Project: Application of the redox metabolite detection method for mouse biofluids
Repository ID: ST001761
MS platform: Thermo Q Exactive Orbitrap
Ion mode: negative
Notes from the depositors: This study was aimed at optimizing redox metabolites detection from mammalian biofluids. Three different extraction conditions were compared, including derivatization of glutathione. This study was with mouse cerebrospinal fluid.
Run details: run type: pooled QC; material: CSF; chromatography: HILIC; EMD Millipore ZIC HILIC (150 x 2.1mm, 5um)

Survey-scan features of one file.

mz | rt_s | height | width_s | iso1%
174.017 | 783 | 2.8e4 | 33 | -
96.977 | 786 | 6.7e4 | 11 | -
127.999 | 786 | 4.9e4 | 103 | -
320.896 | 786 | 3.7e4 | 70 | -
93.019 | 786 | 3.3e4 | 15 | -
790.942 | 788 | 3.9e5 | 9 | 33
260.993 | 788 | 1.0e5 | 7 | 12
394.938 | 788 | 7.8e4 | 7 | -
350.976 | 788 | 5.1e4 | 7 | -
110.991 | 788 | 4.7e4 | 13 | -
321.985 | 788 | 4.5e4 | 17 | -
134.973 | 788 | 3.5e4 | 105 | -
394.944 | 788 | 3.2e4 | 4 | -
396.970 | 790 | 1.1e5 | 7 | -
121.030 | 792 | 2.9e5 | 115 | -
117.019 | 792 | 2.1e5 | 167 | -
128.035 | 792 | 2.0e5 | 15 | 7
99.009 | 792 | 1.4e5 | 275 | -
127.004 | 794 | 1.0e5 | 193 | -
232.925 | 794 | 9.3e4 | 49 | -
112.988 | 794 | 3.0e4 | 88 | -
570.998 | 795 | 5.5e4 | 4 | -
276.987 | 795 | 3.6e4 | 4 | -
173.958 | 796 | 6.6e4 | 237 | -
74.994 | 796 | 6.0e4 | 196 | -
251.016 | 796 | 3.9e4 | 40 | -
254.015 | 796 | 3.3e4 | 19 | -
178.096 | 796 | 3.1e4 | 137 | -
115.076 | 799 | 3.0e5 | 9 | -
220.147 | 801 | 3.3e4 | 9 | -
93.019 | 801 | 3.0e4 | 20 | -
306.985 | 803 | 3.4e5 | 4 | 12
351.057 | 803 | 7.1e4 | 4 | -
334.896 | 805 | 5.0e4 | 71 | -
156.943 | 807 | 2.6e5 | 425 | -
152.989 | 810 | 3.9e5 | 9 | -
426.938 | 810 | 3.4e5 | 4 | 18
276.987 | 810 | 3.2e5 | 7 | -
570.999 | 810 | 2.9e5 | 7 | -
260.993 | 810 | 2.9e5 | 5 | -
351.057 | 810 | 2.6e5 | 3 | -
416.947 | 810 | 1.9e5 | 4 | -
350.976 | 810 | 1.8e5 | 6 | -
128.035 | 810 | 1.8e5 | 43 | -
364.991 | 810 | 1.6e5 | 4 | -
332.063 | 810 | 1.6e5 | 4 | -
199.982 | 810 | 8.5e4 | 9 | -
278.999 | 810 | 8.4e4 | 8 | -
96.970 | 810 | 8.1e4 | 190 | -
362.993 | 810 | 7.3e4 | 10 | -
367.052 | 810 | 7.2e4 | 5 | -
88.988 | 810 | 3.9e4 | 9 | -
343.968 | 810 | 3.8e4 | 8 | -
134.047 | 810 | 3.6e4 | 22 | -
253.002 | 810 | 3.5e4 | 10 | -
297.883 | 810 | 3.4e4 | 7 | -
410.960 | 810 | 3.1e4 | 7 | -
89.024 | 812 | 3.9e5 | 69 | -
115.076 | 812 | 3.1e5 | 24 | -
345.058 | 812 | 6.9e4 | 15 | 14
294.904 | 812 | 6.4e4 | 55 | -
140.966 | 812 | 5.8e4 | 374 | -
121.041 | 812 | 2.8e4 | 50 | -
312.902 | 812 | 2.7e4 | 5 | -
135.030 | 814 | 3.2e5 | 9 | -
180.958 | 814 | 8.5e4 | 366 | -
257.981 | 817 | 1.4e5 | 4 | -
570.998 | 817 | 7.8e4 | 7 | -
426.937 | 817 | 6.5e4 | 4 | -
260.992 | 817 | 4.8e4 | 4 | -
259.984 | 817 | 4.7e4 | 4 | -
364.991 | 817 | 3.0e4 | 7 | -
137.036 | 818 | 5.7e4 | 219 | -
194.940 | 821 | 3.8e4 | 145 | -
394.852 | 821 | 3.3e4 | 31 | -
227.072 | 821 | 3.1e4 | 10 | -
256.890 | 823 | 4.4e4 | 25 | -
351.057 | 825 | 1.7e5 | 3 | -
367.052 | 825 | 4.6e4 | 7 | -
259.984 | 826 | 2.4e5 | 4 | -
570.998 | 826 | 2.1e5 | 4 | -
426.937 | 826 | 1.6e5 | 4 | -
260.993 | 826 | 1.3e5 | 4 | -
364.991 | 826 | 8.3e4 | 4 | 14
416.947 | 826 | 7.2e4 | 4 | -
332.063 | 826 | 4.8e4 | 4 | -
350.976 | 826 | 4.8e4 | 8 | -
275.013 | 826 | 4.6e4 | 7 | -
347.026 | 828 | 4.2e4 | 21 | -
134.047 | 829 | 3.3e4 | 13 | -
135.030 | 834 | 3.5e5 | 22 | -
257.981 | 834 | 2.9e5 | 4 | -
570.998 | 834 | 9.7e4 | 7 | -
259.984 | 834 | 9.5e4 | 4 | -
426.937 | 834 | 9.0e4 | 4 | -
260.993 | 834 | 7.4e4 | 4 | 15
442.932 | 834 | 6.2e4 | 26 | -
416.947 | 834 | 6.0e4 | 4 | -
351.058 | 834 | 5.6e4 | 8 | -
276.987 | 834 | 5.4e4 | 11 | -
155.993 | 834 | 3.5e4 | 10 | -
350.976 | 834 | 3.0e4 | 6 | -
96.977 | 836 | 7.9e4 | 15 | -
169.124 | 836 | 2.8e4 | 77 | -
162.960 | 838 | 1.3e5 | 193 | -
259.985 | 839 | 7.1e4 | 6 | -
154.947 | 840 | 2.2e5 | 141 | -
257.981 | 840 | 2.1e5 | 5 | -
351.057 | 840 | 8.7e4 | 4 | -
426.937 | 840 | 8.5e4 | 5 | -
198.954 | 840 | 8.3e4 | 323 | -
260.993 | 840 | 6.1e4 | 5 | -
138.986 | 840 | 3.3e4 | 5 | -
350.976 | 840 | 3.2e4 | 6 | -
295.885 | 840 | 3.0e4 | 6 | -
367.052 | 840 | 2.7e4 | 6 | -
416.947 | 841 | 6.8e4 | 5 | -
332.063 | 841 | 2.8e4 | 12 | -
100.986 | 842 | 2.0e5 | 283 | -
174.955 | 842 | 5.2e4 | 36 | -
149.010 | 842 | 2.9e4 | 39 | -
115.076 | 845 | 3.1e5 | 14 | -
220.936 | 845 | 3.5e4 | 9 | -
145.098 | 848 | 3.2e5 | 24 | 8
153.113 | 848 | 9.4e4 | 25 | -
96.977 | 848 | 7.0e4 | 6 | -
306.985 | 849 | 2.0e5 | 5 | 13
257.981 | 849 | 7.3e4 | 5 | -
426.938 | 849 | 3.7e4 | 5 | -
259.984 | 849 | 3.0e4 | 12 | -
351.057 | 849 | 2.7e4 | 12 | -
235.121 | 852 | 4.0e4 | 96 | -
113.061 | 852 | 3.4e4 | 92 | -
129.019 | 855 | 2.6e5 | 51 | -
93.019 | 855 | 2.9e4 | 8 | -
306.985 | 857 | 2.0e5 | 5 | -
257.981 | 857 | 7.9e4 | 6 | -
222.915 | 858 | 2.0e5 | 421 | -
135.030 | 860 | 3.1e5 | 8 | -
96.977 | 861 | 6.2e4 | 8 | -
254.982 | 863 | 2.7e4 | 18 | -
135.030 | 864 | 3.3e5 | 6 | -
213.999 | 864 | 1.9e5 | 120 | -
116.929 | 864 | 4.5e4 | 51 | -
194.906 | 864 | 3.5e4 | 64 | -
134.047 | 864 | 3.3e4 | 12 | -
312.914 | 864 | 3.2e4 | 24 | -
276.932 | 864 | 3.0e4 | 23 | -
221.182 | 864 | 2.8e4 | 18 | -
94.993 | 866 | 1.2e5 | 103 | -
298.047 | 867 | 3.5e4 | 3 | -
140.978 | 870 | 1.2e5 | 283 | -
121.030 | 872 | 2.6e5 | 30 | -
115.076 | 873 | 2.8e5 | 6 | -
110.025 | 873 | 2.3e5 | 108 | 7
96.977 | 873 | 6.6e4 | 8 | -
91.040 | 873 | 3.0e4 | 83 | -
135.030 | 875 | 3.5e5 | 12 | -
111.009 | 875 | 1.9e5 | 253 | -
381.970 | 876 | 1.5e5 | 27 | 19
170.010 | 876 | 4.3e4 | 79 | -
298.914 | 876 | 4.1e4 | 29 | -
432.942 | 879 | 2.9e4 | 20 | -
115.076 | 879 | 3.0e5 | 6 | -
100.986 | 881 | 1.9e5 | 63 | -
93.001 | 881 | 4.1e4 | 258 | -
134.047 | 881 | 3.6e4 | 12 | -
148.962 | 881 | 3.6e4 | 45 | -
135.030 | 884 | 3.1e5 | 6 | -
173.104 | 884 | 2.8e5 | 23 | 8
378.988 | 884 | 1.1e5 | 20 | 18
205.095 | 884 | 5.4e4 | 18 | -
131.083 | 884 | 5.0e4 | 21 | -
444.948 | 884 | 4.8e4 | 15 | -
138.094 | 884 | 4.3e4 | 20 | -
426.955 | 884 | 3.2e4 | 10 | -
195.086 | 885 | 6.0e4 | 20 | -
194.952 | 885 | 3.6e4 | 60 | -
185.082 | 885 | 3.3e4 | 96 | -
96.977 | 887 | 5.9e4 | 9 | -
185.118 | 887 | 3.5e4 | 33 | -
93.019 | 887 | 3.0e4 | 14 | -
135.030 | 889 | 3.2e5 | 14 | 6
397.964 | 889 | 4.8e4 | 3 | -
177.029 | 889 | 4.8e4 | 27 | -
215.977 | 889 | 4.1e4 | 27 | -
307.989 | 889 | 3.1e4 | 3 | -
183.113 | 890 | 2.6e5 | 24 | -
214.985 | 890 | 7.7e4 | 27 | -
88.004 | 892 | 1.1e5 | 29 | -
187.098 | 892 | 4.1e4 | 56 | -
306.985 | 898 | 3.2e5 | 3 | 11
257.981 | 898 | 1.6e5 | 3 | 14
416.947 | 898 | 5.6e4 | 6 | -
426.938 | 898 | 5.6e4 | 6 | -
260.993 | 898 | 3.0e4 | 3 | -
121.029 | 901 | 2.7e5 | 26 | -
172.143 | 901 | 2.9e4 | 47 | -
128.035 | 902 | 2.0e5 | 139 | -
396.970 | 904 | 6.9e4 | 4 | -
